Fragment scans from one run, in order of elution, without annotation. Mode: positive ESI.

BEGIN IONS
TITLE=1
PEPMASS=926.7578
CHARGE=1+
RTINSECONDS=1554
353.4015 10
504.5085 49
522.3948 25
588.4319 9
592.8038 12
606.5966 6
630.8077 6
644.6926 47
662.5979 100
672.5472 8
674.6083 10
688.8298 9
690.7318 14
692.7389 23
743.7350 18
824.0503 7
839.7982 13
866.7985 7
882.6450 7
893.5497 6
909.0634 59
909.8453 16
END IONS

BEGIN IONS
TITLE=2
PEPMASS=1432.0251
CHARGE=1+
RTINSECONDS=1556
577.4919 13
578.7955 11
579.6632 19
580.6799 7
581.7902 17
598.2386 5
618.5283 13
824.5311 9
827.5304 6
833.7655 12
847.5994 9
851.1570 11
852.5468 45
853.5111 100
854.6292 51
855.5096 38
857.5482 7
885.7104 11
1106.0276 6
1171.2559 17
1324.2120 12
1414.0153 20
END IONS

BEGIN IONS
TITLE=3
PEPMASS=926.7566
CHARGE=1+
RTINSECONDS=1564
322.3741 13
454.4339 16
476.5298 14
504.5571 32
530.5402 14
643.6163 40
644.7252 72
657.6773 16
662.5464 78
672.6240 24
673.6566 42
674.7441 76
675.5338 47
690.6597 68
692.4963 86
740.7645 16
743.7783 23
839.7159 43
866.8858 20
867.8901 86
869.0770 83
908.9160 100
END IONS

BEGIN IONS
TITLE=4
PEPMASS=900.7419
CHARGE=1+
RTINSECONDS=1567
183.9827 100
504.4695 3
604.6982 2
617.7193 2
636.5558 5
715.8567 4
882.8241 2
END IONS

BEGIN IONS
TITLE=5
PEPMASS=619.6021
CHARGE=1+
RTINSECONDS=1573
141.1037 7
155.1455 10
163.2086 6
169.1948 15
177.1489 5
183.1454 9
197.2172 7
211.0145 5
253.1766 11
263.3059 10
268.3050 50
269.3381 17
280.7564 11
293.3312 11
309.2405 19
321.3726 12
351.3424 11
363.3815 43
368.4070 100
369.4185 51
379.3778 15
601.7073 14
END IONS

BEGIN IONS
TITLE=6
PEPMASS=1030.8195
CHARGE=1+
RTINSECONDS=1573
504.4776 42
522.5475 8
605.3712 9
692.0594 5
748.8124 14
766.6949 100
792.9728 9
847.9271 41
848.8049 6
918.8820 6
940.7815 6
941.6049 9
971.0675 9
971.7739 8
972.8841 7
984.7991 14
988.7357 9
989.9104 5
1000.9307 18
1013.0133 17
1013.8333 19
1014.6658 5
END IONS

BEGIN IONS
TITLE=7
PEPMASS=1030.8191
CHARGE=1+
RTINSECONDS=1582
504.4422 5
606.4508 1
692.3657 1
742.6834 1
759.7748 1
766.7151 5
791.5194 1
802.8201 1
940.1548 2
940.8611 2
970.8151 1
972.0469 1
979.5809 1
984.2736 2
985.0121 5
989.8152 1
1001.0074 5
1001.8495 2
1012.8212 8
1013.8042 4
1014.8726 2
1030.8043 100
END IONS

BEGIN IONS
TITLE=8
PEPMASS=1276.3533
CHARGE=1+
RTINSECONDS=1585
265.1162 8
266.9918 17
281.0569 45
325.0518 17
341.0287 29
355.0696 100
356.0772 53
358.9633 18
370.2816 8
416.1634 15
429.0821 68
430.1376 44
503.1788 36
504.1778 28
1042.0139 10
1048.9381 10
1218.9963 9
1224.1799 53
1239.2072 9
1242.0099 37
1258.9846 30
1260.1884 43
END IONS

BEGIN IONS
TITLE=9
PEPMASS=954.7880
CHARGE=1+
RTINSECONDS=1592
504.4156 11
522.5333 5
523.2677 2
643.3651 2
644.7742 2
672.7273 4
690.6647 21
698.6739 2
700.6111 1
716.6755 5
718.9449 4
770.6170 2
771.8193 6
853.6415 1
866.7938 2
895.0455 1
895.8370 9
913.7950 2
925.1170 2
937.1017 3
937.9655 4
954.7783 100
END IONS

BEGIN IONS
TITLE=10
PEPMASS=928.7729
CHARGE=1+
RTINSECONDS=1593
496.4528 3
644.8271 2
647.2814 3
672.6060 2
690.6619 17
693.7576 2
718.7736 3
745.9117 3
796.7896 8
868.8646 3
869.7304 2
880.6832 3
881.6615 3
892.6984 3
898.7558 4
910.7695 100
911.8107 42
912.5417 5
END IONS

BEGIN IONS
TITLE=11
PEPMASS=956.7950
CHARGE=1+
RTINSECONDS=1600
495.3856 5
506.4206 9
579.6549 4
614.8244 4
632.7346 5
674.6693 7
690.6777 5
700.7205 4
719.7241 10
720.8146 10
756.8636 5
773.9070 7
820.9975 4
824.7501 7
873.3369 5
910.7641 100
911.8281 11
913.6491 10
921.8639 4
926.7446 10
938.8339 80
939.7018 20
END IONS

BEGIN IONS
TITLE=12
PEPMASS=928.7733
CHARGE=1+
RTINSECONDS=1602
504.4644 4
646.6808 5
664.7424 6
675.7450 2
692.8683 2
745.7738 2
796.6859 13
841.6815 4
868.7615 5
869.6772 4
880.7346 3
893.7915 3
910.7361 100
911.7675 23
912.8680 5
913.8524 4
END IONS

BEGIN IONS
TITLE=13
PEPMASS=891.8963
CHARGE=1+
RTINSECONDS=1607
268.3009 10
338.3067 19
339.3105 2
341.3534 100
342.3566 13
605.5999 72
606.6029 19
END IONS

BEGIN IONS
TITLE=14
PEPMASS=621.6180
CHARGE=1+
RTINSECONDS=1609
113.1531 14
127.1003 9
141.1436 30
155.1462 37
169.1285 40
197.2364 15
225.2305 40
239.2858 24
253.2400 35
263.2807 37
266.2627 14
281.3018 100
291.3286 23
297.2439 36
309.3823 75
322.3877 14
338.4082 17
341.4053 10
347.4231 43
365.3068 53
381.4417 37
603.6135 43
END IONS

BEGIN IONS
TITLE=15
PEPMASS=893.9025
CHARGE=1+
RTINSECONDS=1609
268.3007 10
269.3039 8
338.3064 18
339.3100 20
340.3129 6
341.3534 86
342.3565 100
343.3600 29
605.6000 17
606.6027 71
607.6055 77
893.9044 4
END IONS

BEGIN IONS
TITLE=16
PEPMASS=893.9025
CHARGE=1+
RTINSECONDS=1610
268.3085 4
269.3054 3
341.4019 56
342.3682 51
343.3528 13
605.7230 35
606.6970 100
607.6312 59
608.3633 3
END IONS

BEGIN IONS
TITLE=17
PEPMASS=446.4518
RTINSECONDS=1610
95.0854 4
121.1014 4
135.1169 4
268.3007 71
269.3038 10
283.8031 7
287.3068 9
288.2962 5
296.8115 29
297.3139 9
305.8164 11
314.3301 49
314.8314 16
338.3062 77
339.3105 12
341.3533 97
342.3570 15
415.9296 4
437.4480 15
437.9426 19
438.4408 8
446.4528 100
END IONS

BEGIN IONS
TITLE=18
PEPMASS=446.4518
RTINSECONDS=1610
268.3109 8
283.7961 5
296.9741 15
338.3644 33
339.2975 5
341.3877 3
416.1045 6
429.3058 2
437.7189 100
438.4911 14
END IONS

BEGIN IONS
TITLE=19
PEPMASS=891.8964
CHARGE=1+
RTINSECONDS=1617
268.3007 9
338.3064 17
341.3533 100
605.5995 78
891.8994 3
END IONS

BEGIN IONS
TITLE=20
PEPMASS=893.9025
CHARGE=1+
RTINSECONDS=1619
268.3007 8
269.3037 7
338.3064 15
339.3098 17
340.3134 5
341.3534 91
342.3566 100
343.3600 28
605.5996 18
606.6027 74
607.6056 75
893.9046 6
END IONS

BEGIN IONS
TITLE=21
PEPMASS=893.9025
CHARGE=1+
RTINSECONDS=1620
268.3371 4
269.3217 3
341.4061 55
342.4051 54
343.3821 13
605.7313 31
606.7229 100
607.6949 65
608.5300 3
END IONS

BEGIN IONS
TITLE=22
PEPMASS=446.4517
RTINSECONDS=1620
95.0856 6
97.1008 4
121.1009 4
268.3006 71
269.3035 10
283.8033 9
287.3066 7
288.2970 5
296.8115 28
297.3125 8
305.8157 9
314.3301 47
314.8309 14
338.3060 78
339.3097 12
341.3531 100
342.3558 18
415.9272 4
437.4463 9
437.9433 13
438.4437 7
446.4528 63
END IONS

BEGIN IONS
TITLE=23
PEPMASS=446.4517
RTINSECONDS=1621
268.3279 6
284.0128 7
296.9907 14
338.3216 27
339.3014 6
437.7430 100
438.5095 12
439.1210 2
END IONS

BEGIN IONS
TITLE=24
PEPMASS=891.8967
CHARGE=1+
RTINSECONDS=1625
268.3009 8
338.3066 17
341.3535 100
605.6000 78
891.9003 3
END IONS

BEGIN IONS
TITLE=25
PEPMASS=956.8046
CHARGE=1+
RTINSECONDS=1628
365.4308 9
380.1321 5
395.0053 5
450.3361 6
478.4438 30
496.5373 6
615.7716 7
644.6026 8
688.7056 6
700.6178 7
702.7482 4
718.6467 100
728.8497 5
746.8290 17
760.6973 6
773.8959 11
898.9598 7
910.9370 26
926.5277 6
938.2864 6
938.9079 30
939.9557 17
END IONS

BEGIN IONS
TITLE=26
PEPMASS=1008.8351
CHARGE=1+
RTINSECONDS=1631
476.3898 7
504.4037 7
522.4332 3
537.5214 3
572.2740 8
683.6708 3
744.7452 17
745.4709 8
753.6038 3
772.8431 5
823.9532 5
825.8429 31
867.9295 2
876.7603 5
903.8242 5
921.1790 4
948.8741 41
949.8526 100
950.6801 11
952.5925 3
990.9024 31
991.9743 6
END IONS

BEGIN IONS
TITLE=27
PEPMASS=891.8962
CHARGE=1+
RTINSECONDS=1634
268.3007 9
338.3063 19
341.3532 100
605.5994 78
891.8991 3
END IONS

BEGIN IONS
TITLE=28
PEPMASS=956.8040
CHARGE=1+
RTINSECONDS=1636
476.3555 11
478.3691 15
479.0988 24
504.5316 29
506.5122 10
565.4600 10
617.5565 11
619.9177 13
691.7576 11
692.6227 17
700.6765 10
718.7232 83
728.5560 14
732.9371 16
746.7048 41
824.5926 14
880.5333 14
897.8864 46
910.9509 51
937.8411 17
938.9284 100
939.8991 17
END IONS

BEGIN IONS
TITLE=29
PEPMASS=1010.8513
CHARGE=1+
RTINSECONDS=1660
496.4072 12
504.4531 56
506.6191 2
522.3712 14
549.7432 5
566.5320 3
672.5029 2
728.8138 19
746.7783 100
747.8589 10
753.7527 2
759.9312 5
827.8672 30
951.9111 21
952.9370 8
965.1555 3
967.8994 7
971.6167 4
992.3069 5
993.3112 5
END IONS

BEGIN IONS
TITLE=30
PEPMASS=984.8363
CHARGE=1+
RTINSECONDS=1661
478.3425 25
728.6982 26
731.7348 48
732.7352 100
733.6649 80
746.7153 43
775.6492 26
801.9340 26
938.9514 56
966.9824 41
END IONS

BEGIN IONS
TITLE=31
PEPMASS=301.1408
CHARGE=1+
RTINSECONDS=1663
117.0508 10
149.0264 29
226.1820 58
228.2432 52
240.2925 100
242.2031 19
243.2431 10
245.1574 67
255.2585 12
274.2991 17
283.3162 97
END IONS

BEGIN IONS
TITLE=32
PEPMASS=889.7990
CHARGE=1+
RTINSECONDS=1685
575.5958 6
576.5753 11
588.9662 2
589.6149 49
590.6016 100
591.5953 5
592.6553 4
601.6620 2
602.6135 6
603.6121 21
604.5998 45
617.6595 5
618.6039 11
854.8696 2
872.7917 40
END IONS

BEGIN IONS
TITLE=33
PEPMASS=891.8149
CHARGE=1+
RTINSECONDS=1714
341.3779 10
563.6875 2
564.6189 4
576.6069 2
577.6428 4
578.6663 7
591.5939 52
592.6083 100
603.5895 22
604.6236 50
605.6912 24
617.6411 3
618.6307 6
620.6545 3
632.6003 2
874.8434 21
END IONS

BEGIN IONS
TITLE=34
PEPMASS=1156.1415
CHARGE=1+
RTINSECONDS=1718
268.3006 10
338.3061 28
339.3096 4
605.5995 100
606.6027 31
END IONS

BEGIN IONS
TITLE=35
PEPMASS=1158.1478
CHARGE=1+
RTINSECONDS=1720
268.3009 11
269.3040 6
338.3064 27
339.3099 20
340.3128 4
605.6001 51
606.6030 100
607.6057 49
1158.1498 4
END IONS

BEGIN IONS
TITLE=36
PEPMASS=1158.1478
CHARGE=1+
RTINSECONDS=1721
338.3691 5
339.3700 3
605.8577 71
606.7398 100
607.6462 34
1139.2360 5
1140.2612 6
END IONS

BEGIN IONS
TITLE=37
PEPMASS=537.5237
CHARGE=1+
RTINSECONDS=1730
99.1316 15
111.1146 4
123.1138 10
127.1398 10
137.1439 6
141.1369 17
155.0849 19
165.1992 5
167.2055 3
169.1341 12
183.1718 13
193.1473 3
225.2516 34
239.2305 22
257.2865 8
264.3311 4
281.2625 100
295.2932 2
297.2955 34
309.3727 5
519.5838 6
520.3139 4
END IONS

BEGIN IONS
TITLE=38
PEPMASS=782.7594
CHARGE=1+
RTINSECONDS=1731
445.2286 2
509.5349 100
523.5791 31
524.3976 7
537.6641 86
551.6897 6
565.6204 7
599.6623 5
613.8379 3
641.7890 4
647.1848 5
665.7565 14
709.3792 3
721.6853 3
723.5308 81
724.5439 28
747.7064 11
763.1097 3
764.3986 11
765.2134 25
765.9379 20
766.9564 3
END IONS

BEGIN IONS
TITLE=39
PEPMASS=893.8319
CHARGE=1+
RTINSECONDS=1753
341.4200 6
342.3766 5
565.6786 11
566.6605 18
577.6395 18
578.6299 38
579.2793 4
591.6656 46
592.6653 90
593.6589 45
594.6609 92
605.6582 41
606.6600 100
607.7408 7
619.6987 23
620.6764 49
634.7148 2
876.8494 23
END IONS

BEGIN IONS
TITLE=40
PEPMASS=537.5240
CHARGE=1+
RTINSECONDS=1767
99.1036 9
113.0894 10
123.0463 9
127.0608 18
137.1241 7
141.1397 15
151.1917 6
155.1023 22
155.9755 3
169.2189 20
179.1823 3
183.2335 10
193.2208 3
211.2629 4
225.2085 43
239.2354 16
257.3118 7
263.3165 35
281.2202 100
291.3463 2
297.2616 43
520.2374 4
END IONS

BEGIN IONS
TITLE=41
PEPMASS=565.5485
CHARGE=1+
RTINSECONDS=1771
113.0516 16
123.0700 16
127.0992 24
137.1330 18
141.1261 24
155.1134 39
169.1851 33
183.1183 20
197.2235 10
225.2388 24
239.2318 32
253.1982 36
263.2933 19
281.2835 81
283.3205 14
290.3277 35
291.2736 36
297.2791 41
307.3514 35
308.3187 61
309.3552 100
325.3620 24
END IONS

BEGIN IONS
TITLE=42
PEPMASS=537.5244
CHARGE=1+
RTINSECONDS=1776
113.1405 11
123.1224 9
125.1043 4
127.0501 23
137.0659 11
141.1230 34
151.0380 6
155.1196 30
165.2019 3
169.2179 23
179.1508 5
183.1741 14
193.1216 2
211.2414 2
225.2023 58
239.2212 21
257.2626 8
279.1130 3
281.1914 100
291.3356 6
297.3044 39
537.5191 8
END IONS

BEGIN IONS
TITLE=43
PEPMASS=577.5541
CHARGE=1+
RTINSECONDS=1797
123.1234 17
135.1106 16
137.0938 17
149.1707 15
151.1414 17
155.0941 21
169.2111 26
183.1704 14
225.2678 12
239.1835 70
247.2801 26
253.2386 12
265.2357 100
277.3312 18
281.3095 24
295.3673 31
307.3752 21
309.2334 36
313.3643 33
321.2891 44
323.3116 16
503.4906 17
END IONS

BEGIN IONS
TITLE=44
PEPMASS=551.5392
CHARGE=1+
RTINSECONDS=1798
99.0118 10
113.0690 11
123.0924 10
127.0537 16
137.1178 10
141.1236 17
155.1284 24
169.1622 25
183.1990 21
197.0495 8
221.1152 7
225.2175 17
239.1598 100
277.2713 37
281.2791 29
295.1740 61
297.2560 21
309.2257 14
311.3777 9
469.4333 7
495.3490 56
533.5732 18
END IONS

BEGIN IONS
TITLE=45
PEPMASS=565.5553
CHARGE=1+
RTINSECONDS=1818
113.1495 29
123.1220 5
125.1173 6
127.1522 23
138.8353 3
141.1000 20
155.1285 21
165.2077 5
169.1869 27
179.1756 6
183.2343 20
197.2005 16
211.1580 7
253.2997 53
257.3057 5
267.2993 5
281.2281 34
282.2866 3
291.3268 48
297.3727 40
307.3628 6
309.3744 100
END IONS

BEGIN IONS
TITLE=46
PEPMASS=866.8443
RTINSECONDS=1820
207.9728 27
539.3574 16
565.6763 56
566.7236 33
579.6974 47
580.7568 34
581.5972 12
585.6837 14
592.6879 66
593.7573 100
607.7407 12
645.0612 14
681.6652 24
734.8326 14
768.5637 40
779.6402 44
789.8714 13
807.7922 16
809.0453 18
809.7219 16
849.4193 28
850.2024 37
END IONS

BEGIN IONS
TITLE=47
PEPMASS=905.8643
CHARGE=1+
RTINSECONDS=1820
338.2767 5
449.2514 11
589.5629 10
594.0148 12
606.6281 100
621.5994 23
625.5679 27
634.7535 6
638.9662 23
672.1865 13
676.7814 11
693.6967 8
734.2849 17
751.7405 18
788.5379 22
804.8809 13
818.7014 10
819.4480 9
845.8929 13
847.3660 5
887.6580 14
END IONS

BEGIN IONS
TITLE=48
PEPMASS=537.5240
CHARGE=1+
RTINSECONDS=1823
99.1124 15
113.0910 6
123.0474 5
127.0121 17
137.0736 9
141.1630 26
151.1510 4
155.1141 38
183.2372 12
221.2818 3
225.1899 48
239.2765 22
253.2497 3
257.2799 8
258.1179 2
281.2098 100
282.1988 9
297.3160 41
309.3728 10
504.2027 3
519.5189 8
520.2428 6
END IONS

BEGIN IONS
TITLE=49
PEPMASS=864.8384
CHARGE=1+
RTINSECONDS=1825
377.2404 8
457.3652 3
537.6766 5
563.6465 9
565.6622 51
577.8203 6
579.7610 8
591.7703 100
603.6028 4
605.6203 11
612.2892 7
631.5889 5
647.7694 9
749.0723 13
777.7348 16
782.8177 4
827.0544 4
829.5779 2
847.0660 20
847.9054 49
849.6432 5
END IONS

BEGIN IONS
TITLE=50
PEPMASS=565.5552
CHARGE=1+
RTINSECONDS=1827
123.1178 15
127.1348 24
137.1249 6
141.0991 43
151.0878 15
155.1573 54
165.1650 9
169.1813 45
193.2300 10
197.2366 17
211.2268 5
225.2293 15
257.2976 13
267.2725 5
281.2410 51
291.3159 49
297.2831 66
307.9057 4
309.3697 100
313.2803 6
325.3809 19
437.8355 5
END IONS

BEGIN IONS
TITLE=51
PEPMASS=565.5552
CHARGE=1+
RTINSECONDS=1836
112.9211 13
123.1427 10
127.1028 23
137.0643 8
140.9788 22
151.0925 11
155.1461 38
169.0883 40
179.1818 7
183.2263 21
197.1969 14
211.1914 6
225.2506 22
239.2302 42
253.2558 40
257.1841 10
281.1227 58
291.2258 54
297.2910 36
309.2442 100
313.2995 6
325.3279 16
END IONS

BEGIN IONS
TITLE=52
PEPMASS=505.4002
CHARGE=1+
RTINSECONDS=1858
207.2065 8
229.7967 9
253.0356 23
266.9685 9
343.1561 9
355.2035 7
379.3993 11
387.1949 13
389.0981 22
405.7086 15
445.3072 29
446.2078 20
447.2375 44
449.3674 11
463.2106 22
469.4858 13
473.4574 7
478.3540 10
487.5146 100
488.4853 78
496.4284 11
497.0558 26
END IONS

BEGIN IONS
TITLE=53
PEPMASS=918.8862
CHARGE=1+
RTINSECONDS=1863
632.6352 4
667.2861 3
831.6780 100
882.3396 2
900.8001 6
END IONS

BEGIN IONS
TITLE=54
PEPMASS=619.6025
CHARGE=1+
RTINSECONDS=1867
135.0509 10
141.0655 14
149.0798 10
165.0571 12
169.1769 14
183.0613 11
191.2144 11
197.1789 13
225.2110 15
247.2417 12
253.2980 12
281.2511 32
293.3676 10
307.3218 25
309.2946 31
335.3541 19
345.3649 48
349.3998 10
363.4045 100
373.4462 11
379.4024 14
391.4409 20
END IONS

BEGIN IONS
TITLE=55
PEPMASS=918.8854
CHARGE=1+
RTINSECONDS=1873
667.2421 10
733.7955 2
817.6091 5
831.7742 100
859.6262 5
861.0270 7
861.6336 2
877.1360 2
END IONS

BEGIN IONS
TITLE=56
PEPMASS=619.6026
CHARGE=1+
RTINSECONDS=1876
137.1508 23
141.0498 30
155.1579 42
169.1357 49
183.2235 34
197.2527 47
211.2039 26
253.1308 55
265.2815 22
279.1234 22
281.2358 80
291.2787 41
307.3023 44
309.2870 100
319.3100 48
323.3120 31
337.2426 51
345.3845 48
349.2447 23
363.3329 61
379.4286 26
601.6199 37
END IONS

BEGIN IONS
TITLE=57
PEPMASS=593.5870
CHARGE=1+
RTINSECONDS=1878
113.1429 8
127.1276 11
141.0681 16
155.1247 27
169.1013 30
179.1011 4
197.2357 12
207.2218 4
211.2472 11
225.2069 19
239.2631 4
253.1760 27
263.3228 6
267.3344 8
281.2897 45
285.2960 12
309.2414 100
319.3953 8
325.3671 62
575.5892 9
576.7256 4
585.0360 6
END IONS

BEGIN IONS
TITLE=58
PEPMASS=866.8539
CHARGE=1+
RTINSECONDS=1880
208.0301 67
341.4163 22
546.4907 18
552.3635 20
554.5012 20
565.5425 64
579.6735 63
593.6439 89
604.6147 25
614.5024 23
659.7757 82
681.6298 43
682.6020 18
761.6592 24
768.8594 19
779.6856 99
807.3982 49
808.5746 100
809.3169 35
848.8111 33
849.7686 26
850.8492 18
END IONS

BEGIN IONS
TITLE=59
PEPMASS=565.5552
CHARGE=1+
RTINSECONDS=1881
123.0486 6
127.0603 19
137.1085 7
141.0565 16
155.0785 34
169.0677 33
179.2027 7
183.1241 21
197.2400 22
211.2261 8
225.1662 16
239.1925 17
253.3145 53
257.2146 7
263.2079 7
267.2923 7
281.2088 30
291.2872 39
297.2866 40
308.2920 8
309.2841 100
548.4891 9
END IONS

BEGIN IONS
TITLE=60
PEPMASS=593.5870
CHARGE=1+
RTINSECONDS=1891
113.0914 12
127.0876 9
137.0415 9
141.1055 10
155.0849 18
169.2058 26
183.1598 33
197.1674 37
253.2446 47
263.3220 8
267.2684 30
281.2773 32
309.3129 100
310.3311 10
319.3978 11
325.3370 40
459.8121 8
475.2426 16
557.9239 8
575.6192 26
576.4791 17
585.0086 24
END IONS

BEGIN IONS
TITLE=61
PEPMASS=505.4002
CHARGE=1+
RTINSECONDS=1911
174.1620 16
193.2211 13
253.1063 16
263.2609 15
268.9386 15
281.1667 28
283.1060 15
379.2922 22
387.1490 49
389.3152 18
429.2886 20
431.3574 17
445.1914 65
446.3069 50
447.3968 59
448.2585 40
449.4839 13
463.1256 48
464.0239 15
469.3171 16
487.4224 75
488.4183 100
END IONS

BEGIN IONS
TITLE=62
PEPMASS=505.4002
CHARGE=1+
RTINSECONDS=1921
151.1557 27
193.0264 41
269.2153 31
332.3669 19
387.2422 44
388.0999 24
389.2547 42
393.3919 18
408.9170 20
430.4314 18
437.4413 21
445.2067 78
446.3932 46
447.2656 47
448.2560 22
463.2671 24
464.2264 57
469.1593 24
487.4248 96
488.3564 100
489.4664 19
497.1143 45
END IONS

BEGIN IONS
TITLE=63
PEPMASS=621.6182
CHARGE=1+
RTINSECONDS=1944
113.0097 19
127.0785 23
141.0801 24
155.0357 20
165.1044 23
169.1400 38
183.1301 47
211.2235 26
253.2955 41
267.2751 19
281.2922 95
297.2210 53
309.3024 100
337.3946 26
338.3773 48
347.2707 48
353.3021 22
365.3376 66
561.2950 22
603.5341 46
604.5262 35
612.8659 46
END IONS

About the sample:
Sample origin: Homo sapiens
Acquired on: LTQ Orbitrap Velos
Method: positive ion mode lipidomics, LC-MS/MS
Genotype: empty vector control
Material: cultured cells (lipid extract)
Strain: HEK293T cell line
Title: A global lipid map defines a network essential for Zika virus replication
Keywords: lipidomics, Zika virus
MassIVE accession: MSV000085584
